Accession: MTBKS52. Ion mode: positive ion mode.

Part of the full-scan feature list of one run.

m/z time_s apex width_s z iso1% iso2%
566.570 851 1.5e1 5 - - -
137.966 851 2.2e1 14 - - -
531.380 851 2.0e1 5 - - -
660.637 851 1.0e1 4 - - -
140.996 852 6.0e1 15 - - -
480.451 852 2.7e1 3 - - -
284.912 852 2.0e1 5 - - -
165.989 852 2.9e1 12 - - -
452.418 852 2.0e1 7 - - -
526.542 852 1.4e1 5 - - -
506.480 853 1.8e1 6 - - -
167.987 853 1.0e1 4 - - -
141.960 853 5.5e1 6 - - -
113.964 853 2.6e1 3 - - -
166.983 853 1.2e1 3 - - -
243.887 854 4.8e1 8 - - -
564.555 854 1.6e1 5 - - -
619.448 854 1.3e1 3 - - -
142.991 854 2.9e1 7 - - -
138.976 854 2.7e1 9 - - -
493.457 854 1.3e1 4 - - -
450.405 854 1.1e1 4 - - -
144.979 855 1.5e1 4 - - -
154.969 855 3.3e1 3 - - -
466.441 856 2.2e1 6 - - -
256.917 856 1.6e1 7 - - -
183.964 856 1.5e1 5 - - -
524.516 856 1.2e1 4 - - -
624.629 856 1.1e1 4 - - -
144.984 857 2.3e1 6 - - -
522.506 857 1.7e1 5 - - -
101.965 857 1.6e1 4 - - -
594.600 857 1.2e1 3 - - -
137.969 857 2.0e1 4 - - -
608.599 857 1.4e1 6 - - -
553.547 857 1.3e1 4 - - -
454.442 858 2.1e1 4 - - -
604.579 858 1.6e1 10 - - -
632.608 858 1.4e1 6 - - -
243.884 858 4.4e1 3 1 21 -
590.570 858 1.8e1 5 - - -
520.484 858 1.5e1 8 - - -
482.392 858 1.1e1 7 - - -
223.987 859 6.6e1 7 1 25 -
540.551 859 2.2e1 3 - - -
510.502 859 1.6e1 7 - - -
576.549 859 1.3e1 5 - - -
114.014 860 1.3e1 6 - - -
616.598 860 1.0e1 5 - - -
572.531 860 1.0e1 4 - - -
578.578 860 2.0e1 5 - - -
534.510 860 1.8e1 4 - - -
544.489 860 1.3e1 5 - - -
245.887 861 2.8e1 5 - - -
144.980 861 1.7e1 4 - - -
536.506 861 1.7e1 8 - - -
554.576 861 1.2e1 9 - - -
185.985 861 1.1e1 3 - - -
523.509 861 1.0e1 8 - - -
110.019 861 3.9e1 29 - - -
443.330 861 3.6e1 2 - - -
487.356 861 3.0e1 8 - - -
526.535 861 1.7e1 4 - - -
493.445 861 1.6e1 6 - - -
512.529 861 1.1e1 5 - - -
241.888 862 3.6e1 4 - - -
101.011 862 1.7e1 4 - - -
399.310 862 3.0e1 3 1 32 -
496.491 862 2.7e1 4 - - -
508.484 862 2.1e1 7 1 33 -
602.570 862 1.5e1 5 - - -
293.901 862 1.1e1 7 - - -
243.882 863 5.1e1 3 - - -
158.966 863 2.3e1 3 - - -
616.585 863 1.3e1 6 - - -
100.014 863 2.2e1 6 - - -
224.993 863 1.5e1 6 - - -
142.993 864 2.7e1 11 - - -
546.496 864 2.2e1 3 - - -
284.912 864 2.2e1 7 - - -
554.559 864 1.8e1 5 - - -
672.636 864 1.1e1 6 - - -
399.304 865 4.5e1 5 - - -
145.957 865 4.3e1 17 - - -
478.440 865 2.1e1 4 - - -
444.331 865 1.5e1 4 - - -
516.451 865 1.5e1 5 - - -
588.525 865 1.3e1 6 - - -
443.333 865 4.1e1 5 - - -
115.963 865 3.1e1 4 - - -
582.595 865 1.8e1 6 - - -
113.964 866 3.8e1 17 - - -
492.459 866 2.7e1 12 - - -
589.523 866 1.1e1 3 - - -
195.997 866 1.4e1 3 - - -
284.916 867 2.4e1 3 - - -
117.957 867 1.1e1 4 - - -
101.071 867 3.4e1 18 - - -
480.459 867 2.9e1 8 - - -
606.587 867 2.5e1 5 - - -
506.471 867 2.4e1 7 - - -
536.514 867 2.1e1 5 - - -
186.975 868 4.9e1 6 - - -
140.997 869 6.3e1 19 - - -
100.011 869 2.6e1 13 - - -
588.550 869 1.7e1 6 - - -
593.580 869 1.3e1 5 - - -
140.955 869 1.3e1 13 - - -
622.630 869 2.1e1 8 - - -
145.953 870 2.7e1 5 - - -
550.536 870 2.6e1 9 - - -
144.986 870 2.2e1 6 - - -
245.878 870 2.2e1 6 - - -
636.638 870 1.7e1 10 - - -
577.544 870 1.1e1 4 - - -
566.559 870 2.7e1 6 - - -
508.483 871 2.6e1 5 - - -
564.555 871 2.4e1 8 - - -
634.618 871 1.9e1 4 - - -
510.493 871 1.8e1 5 - - -
624.634 871 1.3e1 4 - - -
602.556 871 1.6e1 5 - - -
516.460 871 1.4e1 5 - - -
558.507 871 1.4e1 6 - - -
478.437 872 2.4e1 8 - - -
224.994 872 1.6e1 5 - - -
101.008 872 1.4e1 13 - - -
158.966 873 2.5e1 4 - - -
554.572 873 1.9e1 3 - - -
484.487 873 1.8e1 7 - - -
454.445 873 1.6e1 4 - - -
606.589 873 2.3e1 10 - - -
588.536 873 1.6e1 3 - - -
241.888 874 3.7e1 6 - - -
145.957 874 3.6e1 5 - - -
548.520 874 2.5e1 4 - - -
547.514 874 1.2e1 3 - - -
514.431 874 1.2e1 9 - - -
338.350 874 1.1e1 6 - - -
114.079 874 1.0e1 7 - - -
508.491 874 2.9e1 6 - - -
495.478 874 1.3e1 4 - - -
243.884 875 5.8e1 14 - - -
568.578 875 1.5e1 5 - - -
311.255 875 1.1e1 4 - - -
101.072 875 4.2e1 15 - - -
628.552 875 1.5e1 6 - - -
142.989 876 2.7e1 7 - - -
245.881 876 2.6e1 6 - - -
604.578 876 2.4e1 7 - - -
100.010 876 2.0e1 6 - - -
596.607 876 1.8e1 6 - - -
636.625 876 1.6e1 4 - - -
593.584 876 1.4e1 9 - - -
178.987 876 1.4e1 5 - - -
114.017 876 1.1e1 6 - - -
524.513 876 2.5e1 10 - - -
138.976 876 2.5e1 14 - - -
610.621 876 2.0e1 9 - - -
493.446 876 1.4e1 8 - - -
533.498 876 1.2e1 3 - - -
520.488 877 3.5e1 12 - - -
115.968 877 2.9e1 8 - - -
521.498 877 1.4e1 5 - - -
101.011 877 1.3e1 11 - - -
602.559 877 2.2e1 3 - - -
553.557 877 1.3e1 4 - - -
256.266 878 4.4e1 4 - - -
187.984 878 1.1e1 7 - - -
144.980 878 2.5e1 4 - - -
113.966 878 2.0e1 4 - - -
464.420 878 1.4e1 4 - - -
508.482 879 3.6e1 5 - - -
101.508 879 1.2e1 11 - - -
495.485 879 2.2e1 4 - - -
594.596 879 2.1e1 5 - - -
637.305 880 5.7e1 4 1 48 -
494.470 880 3.8e1 10 - - -
110.017 880 3.2e1 6 - - -
576.562 880 2.1e1 4 - - -
630.600 880 1.9e1 6 - - -
579.579 880 1.9e1 4 - - -
311.253 880 1.5e1 3 - - -
466.433 880 2.4e1 5 - - -
456.452 880 1.4e1 7 - - -
566.567 881 4.0e1 5 - - -
508.494 881 3.4e1 5 - - -
484.476 881 1.3e1 5 - - -
114.075 881 1.1e1 6 - - -
186.981 881 4.5e1 9 - - -
241.885 881 3.2e1 4 - - -
594.580 881 2.6e1 3 - - -
620.631 881 2.5e1 4 - - -
506.466 882 3.5e1 8 - - -
548.516 882 2.6e1 2 - - -
498.503 882 2.2e1 12 - - -
552.549 882 3.6e1 20 - - -
468.458 882 3.4e1 3 - - -
536.523 882 3.0e1 4 - - -
644.614 882 1.3e1 4 - - -
494.477 883 4.1e1 5 - - -
576.547 883 3.1e1 3 - - -
660.635 883 1.6e1 6 - - -
141.985 883 5.7e1 7 - - -
140.997 883 5.6e1 4 - - -
540.445 883 1.7e1 6 - - -
481.448 883 1.2e1 5 - - -
562.532 884 3.1e1 6 - - -
454.439 884 2.3e1 13 - - -
561.526 884 1.5e1 3 - - -
580.583 884 3.4e1 5 - - -
582.594 884 3.3e1 9 - - -
518.481 884 3.1e1 5 - - -
507.466 884 2.4e1 2 - - -
443.337 884 1.5e1 5 - - -
570.484 884 1.4e1 4 - - -
637.631 884 1.1e1 12 - - -
537.526 884 1.1e1 5 - - -
117.959 884 1.0e1 4 - - -
505.250 885 6.7e1 4 - - -
141.956 885 4.7e1 4 - - -
112.518 885 4.4e1 44 - - -
550.537 885 3.7e1 9 - - -
448.257 885 2.4e1 5 - - -
140.959 885 1.2e1 3 - - -
284.909 885 3.3e1 6 - - -
632.602 885 2.7e1 2 - - -
634.624 885 2.5e1 8 - - -
568.588 885 2.3e1 5 - - -
535.500 885 1.8e1 3 - - -
482.468 886 3.9e1 21 - - -
504.451 886 2.9e1 7 - - -
645.632 886 1.5e1 6 - - -
621.618 886 1.2e1 5 - - -
676.684 886 1.1e1 6 - - -
491.444 886 1.1e1 7 - - -
540.531 886 3.5e1 3 - - -
606.595 886 3.4e1 7 - - -
618.608 886 2.5e1 4 - - -
472.480 886 1.2e1 3 - - -
146.980 886 1.2e1 10 - - -
186.980 887 5.9e1 3 - - -
506.252 887 3.1e1 4 - - -
483.478 887 1.8e1 7 - - -
565.554 887 1.7e1 6 - - -
110.017 887 4.6e1 8 - - -
592.573 887 3.2e1 9 - - -
604.592 887 3.1e1 5 - - -
532.488 887 3.0e1 8 - - -
608.603 887 2.8e1 4 - - -
628.584 887 1.6e1 3 - - -
282.914 887 1.3e1 3 - - -
548.515 888 3.8e1 4 - - -
580.575 888 3.4e1 5 - - -
539.185 888 2.5e1 7 - - -
523.508 888 1.7e1 5 - - -
563.523 888 1.6e1 8 - - -
546.496 888 3.2e1 4 - - -
622.631 888 2.9e1 4 - - -
484.493 888 2.8e1 6 - - -
602.558 888 2.3e1 7 - - -
224.991 888 2.0e1 7 - - -
142.993 889 3.2e1 9 - - -
178.996 889 1.5e1 6 - - -
480.457 889 3.6e1 14 - - -
245.888 889 3.4e1 7 - - -
596.615 889 2.7e1 4 - - -
619.589 889 1.6e1 5 - - -
520.492 890 4.8e1 11 - - -
539.194 890 3.7e1 4 - - -
554.564 890 3.4e1 5 - - -
630.590 890 2.7e1 7 - - -
495.476 890 2.1e1 7 - - -
651.668 890 1.3e1 5 - - -
580.582 890 4.0e1 4 - - -
550.527 890 3.9e1 5 - - -
614.570 890 2.1e1 3 - - -
246.876 890 1.6e1 4 - - -
156.994 890 1.3e1 5 - - -
496.482 891 5.1e1 4 - - -
592.584 891 4.5e1 4 - - -
568.579 891 3.4e1 2 - - -
634.631 891 2.8e1 4 - - -
286.909 891 2.0e1 6 - - -
527.246 891 1.5e1 6 - - -
593.577 891 2.4e1 12 - - -
523.495 891 1.8e1 4 - - -
536.521 892 4.9e1 7 - - -
606.596 892 3.7e1 7 - - -
581.599 892 1.8e1 6 - - -
282.279 892 5.8e1 4 - - -
466.443 892 2.8e1 10 - - -
632.617 892 2.1e1 3 - - -
456.464 892 2.0e1 3 - - -
563.534 892 1.7e1 5 - - -
602.572 893 3.0e1 8 - - -
466.264 893 2.7e1 8 - - -
525.528 893 1.9e1 4 - - -
615.580 893 1.6e1 3 - - -
243.886 893 6.5e1 16 - - -
534.504 893 5.4e1 7 - - -
548.524 893 4.2e1 6 - - -
644.607 893 2.4e1 7 - - -
478.451 893 1.9e1 5 - - -
110.020 894 5.0e1 5 - - -
468.452 894 3.0e1 5 - - -
537.186 894 2.4e1 11 - - -
470.479 894 2.2e1 3 - - -
583.599 894 1.7e1 5 - - -
527.546 894 1.6e1 6 - - -
427.249 894 1.3e1 3 - - -
484.484 895 2.7e1 8 - - -
662.654 895 1.8e1 6 - - -
147.953 895 1.6e1 6 - - -
525.513 895 2.2e1 4 - - -
146.984 895 2.2e1 5 - - -
603.580 895 2.0e1 6 - - -
485.493 895 1.8e1 3 - - -
547.510 895 1.8e1 5 - - -
641.116 895 1.1e1 4 - - -
645.622 895 1.0e1 4 - - -
594.587 896 4.7e1 8 - - -
604.571 896 3.5e1 7 1 55 -
468.462 896 3.1e1 5 - - -
523.504 896 2.8e1 5 - - -
602.554 896 2.7e1 5 - - -
457.345 896 2.0e1 10 - - -
183.962 896 1.9e1 5 - - -
494.468 896 5.3e1 3 - - -
532.484 896 4.4e1 5 - - -
521.490 896 2.9e1 9 - - -
544.485 896 2.4e1 4 - - -
533.478 896 1.9e1 4 - - -
690.680 896 1.9e1 5 - - -
550.534 897 5.7e1 11 1 46 -
562.533 897 4.8e1 6 - - -
564.555 897 5.6e1 5 - - -
506.474 897 4.3e1 3 - - -
165.989 897 3.2e1 13 - - -
563.550 897 2.2e1 5 - - -
256.919 897 1.7e1 3 - - -
313.242 897 1.3e1 4 - - -
688.659 898 1.5e1 4 - - -
676.682 898 1.3e1 3 - - -
639.113 898 1.3e1 3 - - -
629.579 898 1.2e1 7 - - -
471.490 898 1.1e1 3 - - -
145.955 898 4.7e1 16 - - -
241.887 898 4.4e1 11 - - -
558.503 898 3.2e1 5 - - -
158.964 898 2.5e1 8 - - -
648.639 898 2.3e1 15 - - -
490.445 898 1.8e1 4 - - -
101.967 898 1.6e1 8 - - -
575.538 898 1.3e1 3 - - -
647.631 898 1.2e1 6 - - -
538.529 899 5.6e1 9 - - -
634.646 899 3.6e1 3 - - -
154.970 899 2.3e1 4 - - -
284.910 899 4.1e1 12 - - -
183.967 899 3.1e1 3 - - -
537.195 899 2.6e1 3 - - -
539.543 899 2.5e1 6 - - -
178.993 899 2.2e1 6 - - -
513.523 899 1.6e1 4 - - -
627.589 899 1.1e1 6 - - -
534.501 900 5.8e1 8 - - -
566.565 900 4.9e1 12 - - -
554.560 900 4.1e1 10 - - -
686.658 900 2.2e1 8 - - -
601.552 900 1.4e1 6 - - -
592.576 900 5.4e1 9 - - -
546.507 900 4.6e1 6 - - -
163.994 900 1.8e1 11 - - -
677.687 900 1.1e1 8 - - -
580.585 901 4.4e1 8 - - -
526.534 901 4.3e1 10 - - -
497.488 901 3.2e1 6 - - -
602.564 901 2.8e1 6 - - -
660.650 901 2.6e1 4 - - -
611.625 901 2.2e1 4 - - -
647.440 901 1.3e1 6 - - -
458.465 901 1.2e1 5 - - -
606.588 901 4.5e1 6 - - -
622.617 901 4.1e1 5 - - -
604.588 901 3.8e1 3 - - -
480.457 901 3.1e1 3 - - -
588.547 901 3.0e1 6 1 57 -
579.567 901 2.5e1 7 - - -
470.477 901 2.5e1 4 - - -
224.991 901 2.3e1 5 - - -
481.456 901 1.7e1 5 - - -
500.509 901 1.5e1 4 - - -
186.149 901 1.1e1 4 - - -
539.195 902 4.9e1 13 - - -
518.469 902 3.8e1 16 - - -
618.601 902 3.5e1 8 - - -
630.600 902 2.9e1 11 - - -
619.590 902 2.3e1 4 - - -
546.496 902 5.3e1 9 - - -
